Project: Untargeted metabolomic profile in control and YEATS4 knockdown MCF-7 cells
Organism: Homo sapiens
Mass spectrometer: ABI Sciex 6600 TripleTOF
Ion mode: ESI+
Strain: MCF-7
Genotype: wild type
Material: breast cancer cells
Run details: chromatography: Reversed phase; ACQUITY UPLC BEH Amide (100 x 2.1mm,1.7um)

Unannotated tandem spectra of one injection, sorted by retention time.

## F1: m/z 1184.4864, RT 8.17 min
Big peaks [50-100%]	822.2709 / 822.4644
Mid-size peaks [15-50%]	325.1311 / 487.1786 / 649.2488 / 811.3220 / 822.6780 / 843.3520 / 1184.4952
Small peaks [0-15%]	89.0684 / 175.1335 / 184.0810 / 193.2261 / 289.1024 / 391.9476 / 479.0176 / 519.2202 / 542.4249 / 589.3426 / 649.7109 / 658.1852 / 665.8946 / 668.0106 / 681.2682 / 681.8222 / 822.0654 / 1005.4146 / 1167.4492

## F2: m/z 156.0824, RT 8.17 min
Big peaks [50-100%]	83.0627 / 110.0743
Mid-size peaks [15-50%]	82.0539 / 93.0484
Small peaks [0-15%]	56.0512 / 66.0359 / 68.0508 / 81.0475 / 95.0614 / 111.0570

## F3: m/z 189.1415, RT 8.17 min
Big peaks [50-100%]	84.0841
Mid-size peaks [15-50%]	70.0665 / 144.1185
Small peaks [0-15%]	41.0396 / 56.0512 / 57.0467 / 58.0649 / 60.0586 / 67.0563 / 69.0713 / 72.0830 / 74.0724 / 81.0462 / 82.0552 / 83.0653 / 85.0651 / 86.0986 / 93.0470 / 95.0642 / 98.0664 / 102.0957 / 106.9053 / 110.0743 / 115.0918 / 116.0739 / 126.1069 / 127.1015 / 130.0897

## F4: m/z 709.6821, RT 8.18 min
Big peaks [50-100%]	106.0525 / 655.5767 / 655.7782 / 655.9726 / 707.3885
Mid-size peaks [15-50%]	84.0828 / 102.0573 / 129.1089 / 217.0895 / 635.3541 / 638.7558 / 656.1669 / 657.7663 / 657.9718 / 661.3720 / 661.5744 / 661.7769 / 707.2427 / 707.5343
Small peaks [0-15%]	60.0445 / 70.0677 / 86.0986 / 619.3453 / 635.1415 / 635.5560 / 658.1664 / 661.1732 / 707.0970

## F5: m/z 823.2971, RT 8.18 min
Big peaks [50-100%]	823.2980
Small peaks [0-15%]	106.0569 / 241.0924 / 359.0015 / 500.0136 / 514.2902 / 622.3253 / 635.3505 / 652.5684 / 655.5731 / 655.7926 / 655.9726 / 656.1813 / 656.3758 / 657.7772 / 658.1700 / 661.1805 / 661.3756 / 690.9564 / 707.1044 / 707.3923 / 709.8239 / 764.9246 / 773.9218 / 779.4364 / 810.4527 / 810.6047 / 810.7848

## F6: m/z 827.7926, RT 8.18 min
Big peaks [50-100%]	827.7882
Mid-size peaks [15-50%]	823.4674
Small peaks [0-15%]	773.9296 / 774.1760 / 810.4567 / 810.6248 / 810.7848 / 823.2980 / 823.6368 / 823.8021 / 823.9756 / 824.9521 / 825.1136 / 825.2913 / 825.4406 / 825.5658 / 826.2241

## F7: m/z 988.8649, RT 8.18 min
Big peaks [50-100%]	827.9540 / 828.1238 / 828.2978
Mid-size peaks [15-50%]	827.7922
Small peaks [0-15%]	70.0677 / 72.0842 / 84.0841 / 86.0960 / 129.1089 / 226.1270 / 244.1044 / 356.2773 / 470.2240 / 757.4142 / 792.9919 / 810.4367 / 810.6047 / 810.7808 / 821.9517 / 824.9642 / 825.5779 / 826.9595 / 828.4515 / 828.6173 / 831.3219 / 831.4718 / 853.8644 / 891.0269

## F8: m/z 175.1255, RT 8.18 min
Big peaks [50-100%]	70.0677
Small peaks [0-15%]	60.0586 / 71.0510 / 72.0842 / 116.0754 / 130.1009

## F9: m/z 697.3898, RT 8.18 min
Big peaks [50-100%]	70.0677
Small peaks [0-15%]	54.9800 / 60.0575 / 71.0463 / 72.0842 / 84.0854 / 86.0986 / 112.0947 / 115.9604 / 116.0724 / 129.1025 / 130.0977 / 146.9430 / 148.0644 / 168.8980 / 169.9846 / 175.1259 / 185.1693 / 226.1248 / 228.2813 / 233.2685 / 238.9326 / 265.8813 / 305.0686 / 312.1218 / 313.1929 / 655.9798 / 697.3806

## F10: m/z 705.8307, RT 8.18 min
Big peaks [50-100%]	86.0986
Mid-size peaks [15-50%]	104.0547 / 129.1089 / 379.1901 / 655.9726 / 656.1669 / 675.8969 / 705.8344
Small peaks [0-15%]	70.0677 / 84.0841 / 98.9172 / 101.1111 / 102.0588 / 114.0629 / 187.0732 / 226.1206 / 244.1351 / 530.2196 / 569.2941 / 570.2837 / 607.9058 / 652.3673 / 655.7890 / 658.3756 / 663.3685 / 690.9637 / 697.3843 / 703.3984

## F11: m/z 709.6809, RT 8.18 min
Big peaks [50-100%]	106.0540 / 655.7710 / 655.9798 / 661.3756
Mid-size peaks [15-50%]	60.0456 / 129.1057 / 638.7558 / 655.5731 / 656.1669 / 656.3830 / 657.9718 / 661.1696 / 661.5744 / 707.2502 / 707.3885 / 707.5306
Small peaks [0-15%]	84.0442 / 101.0730 / 102.0573 / 217.0874 / 619.3453 / 635.3647 / 638.5533 / 657.7735 / 658.1628 / 705.9688 / 706.2489 / 707.6801

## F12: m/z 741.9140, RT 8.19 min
Big peaks [50-100%]	106.0525 / 655.7782 / 655.9726 / 658.1736 / 661.3792 / 741.9189
Mid-size peaks [15-50%]	70.0677 / 84.0442 / 129.1025 / 176.1875 / 195.1235 / 244.1417 / 545.9684 / 565.3375 / 601.3056 / 619.3383 / 635.5595 / 638.7487 / 652.7838 / 655.5695 / 656.3866 / 657.9682 / 661.1696 / 661.5780 / 695.1037 / 707.1044 / 707.2427 / 707.3885

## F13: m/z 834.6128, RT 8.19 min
Big peaks [50-100%]	834.6195
Small peaks [0-15%]	86.0973 / 173.1286 / 174.0433 / 184.0751 / 186.1037 / 193.9024 / 204.1017 / 206.2496 / 220.0565 / 223.7746 / 258.1199 / 270.8472 / 357.0789 / 368.1337 / 374.6880 / 462.4759 / 487.8824 / 601.3814 / 694.8110 / 710.1310 / 741.7466 / 741.9074 / 742.1716 / 742.4205 / 744.3632 / 810.7888 / 831.6218

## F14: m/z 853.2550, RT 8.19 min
Big peaks [50-100%]	86.0999 / 834.4368 / 834.6235 / 834.7859 / 834.9525
Mid-size peaks [15-50%]	72.0842 / 136.0864 / 166.0897 / 223.1150 / 287.1555 / 823.7941 / 823.9635 / 834.2866 / 835.1230
Small peaks [0-15%]	84.0802 / 95.0286 / 102.1085 / 131.8750 / 156.0668 / 174.0637 / 301.8761 / 321.9936 / 358.8311 / 434.7634 / 513.9396 / 557.5851 / 624.2761 / 640.9349

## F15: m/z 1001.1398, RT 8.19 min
Big peaks [50-100%]	1001.1401
Small peaks [0-15%]	115.0451 / 204.0957 / 237.1048 / 241.9201 / 245.1529 / 458.2514 / 473.8269 / 502.5024 / 551.1855 / 576.4149 / 577.2824 / 580.2374 / 590.3557 / 590.8441 / 594.7448 / 604.0760 / 605.4274 / 612.7144 / 670.6094 / 675.4147 / 816.2804 / 837.2932 / 847.1550 / 900.2714 / 900.5919 / 905.1526 / 993.5330

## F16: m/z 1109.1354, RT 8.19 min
Big peaks [50-100%]	1109.1367
Mid-size peaks [15-50%]	1001.1312
Small peaks [0-15%]	67.0908 / 84.0029 / 86.1026 / 253.8142 / 319.6626 / 320.3917 / 320.7440 / 326.7089 / 328.9303 / 330.4052 / 493.7170 / 504.2051 / 570.1394 / 766.6124 / 831.4759 / 900.3220 / 900.9968 / 1000.9489 / 1001.3447 / 1001.5581 / 1001.7316 / 1082.6050 / 1084.2935 / 1100.1079 / 1105.7227 / 1105.9376

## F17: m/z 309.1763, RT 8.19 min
Big peaks [50-100%]	76.0241 / 77.0297 / 84.0468 / 85.0508 / 97.0310 / 130.0560
Mid-size peaks [15-50%]	41.0270 / 59.0004 / 61.8913 / 78.9884 / 82.0680 / 86.9890 / 96.0396 / 102.0531 / 106.9678 / 116.0210 / 117.0222 / 123.1028 / 126.0596 / 128.0826 / 129.0579 / 131.0597 / 144.0089 / 162.0378 / 163.0286 / 209.0952 / 212.7486 / 225.0927

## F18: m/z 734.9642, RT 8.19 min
Big peaks [50-100%]	106.0511
Mid-size peaks [15-50%]	60.0445 / 86.0987 / 184.0771 / 309.9037 / 400.6734 / 529.4111 / 619.3315 / 637.1374 / 655.9728 / 656.1708 / 661.1663 / 661.3759 / 661.5674 / 694.8187 / 694.9410 / 709.9590
Small peaks [0-15%]	205.0345 / 208.0722 / 213.8282 / 217.1393 / 226.2010 / 245.0210 / 256.0897 / 273.1257 / 274.1253 / 286.3156 / 317.1725

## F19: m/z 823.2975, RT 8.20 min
Big peaks [50-100%]	823.2983
Small peaks [0-15%]	53.0036 / 59.9530 / 70.0665 / 184.0866 / 323.8044 / 633.5065 / 655.5734 / 655.9728 / 656.1708 / 661.1699 / 661.7844 / 694.6780 / 704.8195 / 707.2580 / 707.5383 / 709.9665 / 710.1013 / 725.0809 / 729.8265 / 743.4397 / 805.0489 / 806.1219 / 810.2810 / 810.4490 / 810.6051 / 819.0536 / 820.4700

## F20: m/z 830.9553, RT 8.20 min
Big peaks [50-100%]	823.4677 / 823.6250 / 823.7985 / 830.9454
Mid-size peaks [15-50%]	823.3024
Small peaks [0-15%]	86.0974 / 117.9697 / 129.1042 / 184.0809 / 240.1006 / 285.2108 / 294.1131 / 299.3081 / 299.9601 / 302.7046 / 306.6860 / 308.1201 / 329.8359 / 343.1166 / 640.3874 / 823.1250 / 823.9639 / 827.9503 / 828.1161 / 828.2981 / 828.4437 / 828.6217 / 829.0182

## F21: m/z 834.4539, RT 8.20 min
Big peaks [50-100%]	834.4453
Mid-size peaks [15-50%]	831.4479 / 831.6262
Small peaks [0-15%]	70.0689 / 86.0961 / 204.0978 / 235.0363 / 244.1067 / 293.1306 / 337.1966 / 341.2345 / 355.0953 / 397.3692 / 422.3960 / 667.5961 / 736.8481 / 762.4471 / 773.6719 / 773.9338 / 826.9598 / 830.4634 / 830.6295 / 830.7996 / 830.9738 / 831.1237 / 831.2979 / 831.7842 / 832.1774

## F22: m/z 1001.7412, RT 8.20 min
Big peaks [50-100%]	834.4493 / 1001.7454
Mid-size peaks [15-50%]	834.6158
Small peaks [0-15%]	184.0809 / 217.1476 / 245.1442 / 285.2773 / 305.0589 / 315.6626 / 317.2501 / 321.0362 / 342.8668 / 343.8225 / 499.8190 / 513.7838 / 515.1640 / 572.6423 / 773.6329 / 834.3032 / 834.7822 / 834.9568 / 835.0990 / 903.9694 / 979.6329 / 985.4390 / 993.7549 / 993.9498 / 994.5480

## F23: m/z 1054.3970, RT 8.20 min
Big peaks [50-100%]	1054.3997
Small peaks [0-15%]	184.0809 / 233.7840 / 249.8379 / 319.2232 / 340.0439 / 343.1843 / 344.0701 / 371.1898 / 379.8309 / 404.9833 / 408.0492 / 446.1275 / 715.2225 / 870.3620 / 945.8094 / 979.2855 / 979.4658 / 979.6549 / 1001.3495 / 1001.5408 / 1001.7454 / 1001.8521 / 1002.0167 / 1002.3459 / 1011.5416 / 1034.9269 / 1051.1074

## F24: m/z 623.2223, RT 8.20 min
Big peaks [50-100%]	70.0677 / 102.0560 / 106.0540 / 474.5677 / 576.2397
Mid-size peaks [15-50%]	55.0707 / 59.9628 / 71.9173 / 84.0803 / 108.9244 / 116.1194 / 126.0707 / 171.1097 / 176.9813 / 209.7603 / 226.1250 / 234.0140 / 246.8127 / 279.1344 / 281.1314 / 283.1024 / 325.1005 / 339.8807 / 346.2136 / 351.8481 / 375.2842 / 412.5013 / 418.1407

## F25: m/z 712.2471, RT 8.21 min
Big peaks [50-100%]	106.0497 / 130.0544
Mid-size peaks [15-50%]	60.0467 / 88.0263 / 120.0887 / 146.8647 / 147.0845 / 152.0515 / 155.0835 / 156.1038 / 167.8331 / 174.2195 / 188.0992 / 195.0804 / 211.1548 / 212.0850 / 217.0958 / 223.9303 / 226.1271 / 308.1078 / 459.5521 / 540.8089 / 597.2737 / 613.9607 / 619.3386 / 659.1694 / 664.5747 / 709.6744

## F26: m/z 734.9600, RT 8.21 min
Big peaks [50-100%]	106.0511 / 655.9692
Mid-size peaks [15-50%]	89.0737 / 130.0496 / 141.1010 / 217.0958 / 230.1218 / 275.7518 / 385.7314 / 399.1585 / 412.8582 / 535.8591 / 538.7780 / 542.6472 / 547.9604 / 576.4421 / 585.2620 / 619.3315 / 620.3148 / 655.7857 / 658.9710 / 659.1875 / 661.1699 / 661.5674 / 709.5284 / 709.8130 / 709.9590 / 710.1013

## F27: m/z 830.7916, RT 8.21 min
Big peaks [50-100%]	830.7875
Mid-size peaks [15-50%]	611.0009 / 619.3525 / 694.9632 / 709.8130 / 710.1125 / 806.1179 / 810.4490 / 810.6091 / 828.1121
Small peaks [0-15%]	184.0714 / 201.0534 / 242.1126 / 359.4331 / 377.1815 / 635.1382 / 650.5131 / 655.5734 / 655.9656 / 661.4337 / 661.5783 / 661.7771 / 670.9883 / 707.5383 / 707.6729 / 709.0232 / 710.2549 / 719.8416

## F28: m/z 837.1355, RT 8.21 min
Big peaks [50-100%]	830.7915 / 837.1309
Mid-size peaks [15-50%]	830.6254 / 830.9495 / 831.1156 / 831.4519
Small peaks [0-15%]	70.0701 / 149.9532 / 159.0747 / 224.0145 / 232.1345 / 233.2536 / 235.8557 / 245.1398 / 248.8548 / 304.9117 / 363.1810 / 377.7112 / 420.1201 / 437.7312 / 466.8415 / 488.4291 / 498.0642 / 504.9377 / 604.5047 / 615.7065 / 637.3893 / 664.0495

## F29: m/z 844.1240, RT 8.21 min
Big peaks [50-100%]	827.9543 / 828.1282
Mid-size peaks [15-50%]	828.2900
Small peaks [0-15%]	178.1161 / 205.0928 / 211.0813 / 215.1311 / 371.8914 / 373.1256 / 382.8525 / 384.3471 / 392.4316 / 421.0482 / 427.0126 / 430.1606 / 782.5787 / 825.5662 / 827.7886 / 828.4559 / 830.6295 / 830.7956 / 830.9536 / 831.1196 / 836.9804 / 837.1309 / 837.3057 / 837.4562 / 844.1148

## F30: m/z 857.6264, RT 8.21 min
Big peaks [50-100%]	828.1282 / 828.2941
Mid-size peaks [15-50%]	827.9543 / 828.4518 / 828.6379
Small peaks [0-15%]	224.2459 / 261.2680 / 276.0950 / 282.0393 / 304.0974 / 367.1961 / 381.2263 / 438.7227 / 446.9086 / 449.6848 / 458.4652 / 463.5103 / 492.7965 / 512.3099 / 532.6140 / 820.7880 / 827.7805 / 828.7957 / 838.1274 / 841.1164 / 841.4507 / 841.6219 / 851.5912

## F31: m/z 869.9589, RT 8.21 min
Big peaks [50-100%]	828.3022
Mid-size peaks [15-50%]	204.0958 / 222.1023 / 828.1242 / 828.4599 / 828.6177
Small peaks [0-15%]	184.0943 / 185.8661 / 186.0923 / 206.9284 / 224.9156 / 234.9156 / 254.3093 / 366.1519 / 384.1625 / 415.7330 / 422.1909 / 422.9247 / 504.4452 / 625.2845 / 641.9033 / 667.6106 / 690.2808 / 827.9705 / 828.7836 / 837.4643 / 852.3378 / 865.6294

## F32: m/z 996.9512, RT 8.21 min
Big peaks [50-100%]	996.9384
Mid-size peaks [15-50%]	184.0828 / 827.9665 / 828.1484 / 828.2941 / 828.4720 / 838.1233 / 838.4570 / 838.6238 / 865.4557
Small peaks [0-15%]	193.0834 / 204.1058 / 217.7755 / 219.9899 / 225.1539 / 236.7458 / 317.8136 / 444.1794 / 444.7424 / 453.3369 / 526.2759 / 544.0493 / 578.1508 / 629.6392 / 741.5939 / 753.1158 / 766.8929 / 773.9260

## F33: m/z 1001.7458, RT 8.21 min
Big peaks [50-100%]	1001.7498
Mid-size peaks [15-50%]	217.1435 / 245.1398 / 996.9561 / 997.1602 / 997.3422 / 997.5641 / 997.7417
Small peaks [0-15%]	161.8018 / 184.0847 / 247.1329 / 270.8543 / 312.1815 / 398.8582 / 401.4333 / 417.1440 / 530.5597 / 545.2037 / 660.9133 / 663.5281 / 667.7922 / 692.7458 / 733.7766 / 740.5303 / 743.9609 / 793.2614 / 983.5561 / 996.7564

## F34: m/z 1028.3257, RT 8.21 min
Big peaks [50-100%]	979.5494 / 993.3429 / 993.5466 / 1001.5630 / 1001.7409 / 1001.9500
Mid-size peaks [15-50%]	144.8940 / 212.8696 / 217.1393 / 355.0424 / 390.7991 / 426.2114 / 429.0129 / 452.0273 / 456.2201 / 472.2346 / 501.9861 / 616.7462 / 718.9256 / 759.8184 / 768.3804 / 779.5819 / 993.1436 / 993.7283 / 1001.3273 / 1002.1591 / 1002.3504 / 1002.5417

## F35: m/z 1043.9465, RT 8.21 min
Big peaks [50-100%]	993.5555
Mid-size peaks [15-50%]	175.1743 / 192.2154 / 204.0938 / 222.1568 / 241.1973 / 288.3428 / 444.1143 / 450.5256 / 460.0373 / 535.8656 / 542.6799 / 553.3821 / 636.4778 / 639.2108 / 671.6364 / 685.5737 / 760.9189 / 804.0842 / 808.5697 / 880.3077 / 895.3996 / 993.1347 / 993.3474 / 993.9720 / 1001.8432 / 1028.0752 / 1028.5889

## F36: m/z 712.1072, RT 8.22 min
Big peaks [50-100%]	106.0541
Mid-size peaks [15-50%]	60.0456 / 84.0443 / 86.0974 / 120.0826 / 129.0708 / 150.0859 / 175.8708 / 198.1429 / 244.1398 / 277.9876 / 278.2337 / 280.0911 / 308.1055 / 349.0832 / 352.6608 / 362.3997 / 378.8431 / 407.9304 / 454.7987 / 509.3499 / 514.2812 / 541.7772 / 556.8925 / 563.3718 / 566.2341 / 583.4008 / 587.9720

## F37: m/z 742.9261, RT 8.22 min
Big peaks [50-100%]	43.9936 / 70.0666 / 82.0515 / 658.7912 / 658.9644 / 709.6750 / 742.9231
Mid-size peaks [15-50%]	71.0724 / 141.0878 / 147.8850 / 177.0020 / 193.9673 / 205.1937 / 352.0197 / 368.6898 / 398.9820 / 436.4682 / 451.4721 / 503.4140 / 520.1718 / 541.6725 / 551.9124 / 560.4800 / 565.8395 / 610.6332 / 635.3159 / 638.9520 / 644.4808

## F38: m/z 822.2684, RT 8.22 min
Big peaks [50-100%]	129.1027 / 344.9625 / 528.2319 / 610.1297 / 710.1731 / 803.4594 / 819.2595
Mid-size peaks [15-50%]	120.0795 / 197.1688 / 234.7823 / 240.8440 / 250.9990 / 295.1555 / 348.2540 / 366.2840 / 489.7007 / 498.0803 / 658.9644 / 691.1678 / 700.0524 / 705.9249 / 706.2461 / 706.3544 / 707.0306 / 709.8099 / 711.9532 / 730.3854 / 730.9172

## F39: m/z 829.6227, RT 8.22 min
Big peaks [50-100%]	822.0575 / 822.4645
Mid-size peaks [15-50%]	822.2711
Small peaks [0-15%]	129.1043 / 177.9306 / 199.7902 / 215.1292 / 226.1294 / 227.1301 / 227.7850 / 326.1177 / 331.7122 / 346.1459 / 353.6538 / 373.1830 / 451.4333 / 455.1705 / 459.0947 / 471.2155 / 498.2654 / 505.2982 / 592.5677 / 601.3098 / 614.1458 / 745.6683 / 788.3812 / 821.8601 / 822.6701

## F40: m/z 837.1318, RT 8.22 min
Big peaks [50-100%]	829.4560 / 829.6058 / 837.1437
Mid-size peaks [15-50%]	62.9439 / 78.0073 / 86.0948 / 129.1075 / 171.2073 / 179.9007 / 252.9577 / 329.0785 / 332.8907 / 374.6613 / 429.2287 / 496.3536 / 552.5002 / 574.0461 / 604.2426 / 672.1616 / 675.3023 / 690.3699 / 699.5134 / 709.0537 / 712.3170 / 750.4346 / 826.4434 / 829.3143 / 829.8041

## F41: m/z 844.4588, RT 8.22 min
Big peaks [50-100%]	827.9510 / 828.2988 / 828.4565
Mid-size peaks [15-50%]	828.1330
Small peaks [0-15%]	218.8846 / 225.1477 / 242.2266 / 308.9251 / 340.2723 / 351.7614 / 499.1222 / 518.6504 / 536.5299 / 614.9540 / 691.1567 / 700.0822 / 823.2547 / 826.4716 / 828.6467 / 828.8004 / 829.2860 / 829.4641 / 837.1316 / 837.4691 / 837.7945 / 841.7816 / 841.9529 / 844.4504

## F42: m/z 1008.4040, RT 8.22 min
Big peaks [50-100%]	325.1261 / 487.1880 / 828.2947 / 828.4565
Mid-size peaks [15-50%]	86.0961 / 343.1299 / 531.9562 / 649.2669 / 811.3101 / 827.9550 / 828.1290 / 828.6305 / 973.3625 / 1005.1385 / 1005.3479
Small peaks [0-15%]	190.2139 / 229.1296 / 253.1522 / 264.2662 / 267.8330 / 287.1559 / 288.1641 / 320.1708 / 348.1753 / 523.5652 / 565.0074 / 583.2515 / 596.9308

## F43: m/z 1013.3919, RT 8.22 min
Big peaks [50-100%]	993.7513 / 993.9551
Mid-size peaks [15-50%]	114.8810 / 592.3967 / 828.4565 / 828.6426 / 993.3438 / 993.5475 / 994.1500 / 1010.1037
Small peaks [0-15%]	187.0561 / 192.0480 / 193.9986 / 218.8826 / 281.2565 / 310.7408 / 325.1337 / 330.8349 / 334.1740 / 369.2702 / 487.1973 / 489.8500 / 497.8576 / 503.2500 / 526.7698 / 541.7641 / 579.9977 / 625.2147

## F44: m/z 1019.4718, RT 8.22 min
Big peaks [50-100%]	1019.4604
Mid-size peaks [15-50%]	333.3473 / 863.0148 / 933.9146 / 937.7021 / 993.3348 / 993.5475 / 993.7601 / 993.9595 / 994.1766 / 1013.2193 / 1013.3714
Small peaks [0-15%]	161.9968 / 174.7933 / 184.0773 / 204.0980 / 234.7694 / 249.9314 / 260.2198 / 290.2937 / 295.2279 / 382.8280 / 391.0828 / 408.6772 / 421.8073 / 428.5069 / 435.4324 / 446.2199

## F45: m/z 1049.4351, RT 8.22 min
Big peaks [50-100%]	870.3544 / 1032.3929
Mid-size peaks [15-50%]	163.0665 / 204.0919 / 222.1025 / 325.1337 / 366.1549 / 384.1628 / 477.4810 / 485.8364 / 487.2035 / 528.2191 / 546.2416 / 690.2776 / 708.3092 / 852.3220 / 1009.9384 / 1014.4141 / 1019.5052
Small peaks [0-15%]	186.0733 / 206.0683 / 232.8547 / 239.7330 / 399.3554 / 401.8026 / 409.8998 / 412.2819 / 427.2104

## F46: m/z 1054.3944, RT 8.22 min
Big peaks [50-100%]	1054.3868
Small peaks [0-15%]	690.2961 / 781.9269 / 794.4421 / 795.9440 / 811.0580 / 813.4331 / 849.6654 / 852.3262 / 855.3362 / 864.3901 / 865.5847 / 870.3378 / 880.8589 / 911.8211 / 930.8591 / 953.6450 / 956.8245 / 969.7617 / 982.4730 / 994.5400 / 994.9434 / 1006.7253 / 1008.1840 / 1008.3044 / 1009.8714 / 1014.3558 / 1032.3884

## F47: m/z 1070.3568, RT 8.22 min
Big peaks [50-100%]	1054.3960
Mid-size peaks [15-50%]	1070.3503
Small peaks [0-15%]	86.9825 / 184.0582 / 210.1698 / 322.9126 / 340.7469 / 344.1955 / 352.1068 / 364.4037 / 371.2687 / 375.7121 / 383.8709 / 407.4621 / 413.1813 / 448.2528 / 453.6635 / 475.8702 / 476.3976 / 502.2983 / 534.1789 / 606.8641 / 700.0004 / 782.6030 / 795.3336 / 825.3165 / 909.2851 / 1054.6378

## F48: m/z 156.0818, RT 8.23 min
Big peaks [50-100%]	83.0628 / 110.0745
Mid-size peaks [15-50%]	82.0540 / 93.0471
Small peaks [0-15%]	41.0387 / 56.0502 / 66.0349 / 68.0509 / 81.0451 / 95.0629 / 111.0601

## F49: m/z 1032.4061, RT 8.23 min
Big peaks [50-100%]	222.1088 / 1032.4020
Mid-size peaks [15-50%]	83.0641 / 93.0471 / 110.0774 / 204.0919 / 325.1261 / 384.1573 / 528.2191 / 546.2350 / 852.3426 / 870.3378 / 1014.3872
Small peaks [0-15%]	82.0528 / 126.0629 / 138.0545 / 163.0665 / 366.1469 / 487.1848 / 649.2418 / 690.2814 / 708.2943 / 993.5475 / 993.7557 / 993.9551 / 997.5294 / 997.7425 / 997.9512

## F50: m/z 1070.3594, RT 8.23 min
Big peaks [50-100%]	1070.3734
Small peaks [0-15%]	67.9952 / 81.9039 / 109.9374 / 118.9319 / 142.9014 / 179.0158 / 184.0773 / 204.0899 / 206.8963 / 234.7306 / 300.7324 / 336.1835 / 383.1801 / 461.7726 / 467.0544 / 484.3259 / 521.3969 / 528.1868 / 546.2055 / 600.5140 / 602.2820 / 696.3835 / 697.9271 / 762.8126 / 821.7150 / 993.7291 / 1032.3433

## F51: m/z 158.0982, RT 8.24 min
Big peaks [50-100%]	70.0665 / 72.0878 / 84.0816
Mid-size peaks [15-50%]	42.9557 / 56.9682 / 63.0944 / 69.0702 / 69.9242 / 70.8829 / 71.0511 / 73.8996 / 82.0578 / 95.0587 / 105.8790 / 106.0526 / 106.9823 / 107.9877 / 109.0403 / 110.0758 / 110.9416 / 111.0823 / 112.0932 / 113.0804 / 114.0644 / 116.1466 / 117.9865 / 119.1143 / 122.0681
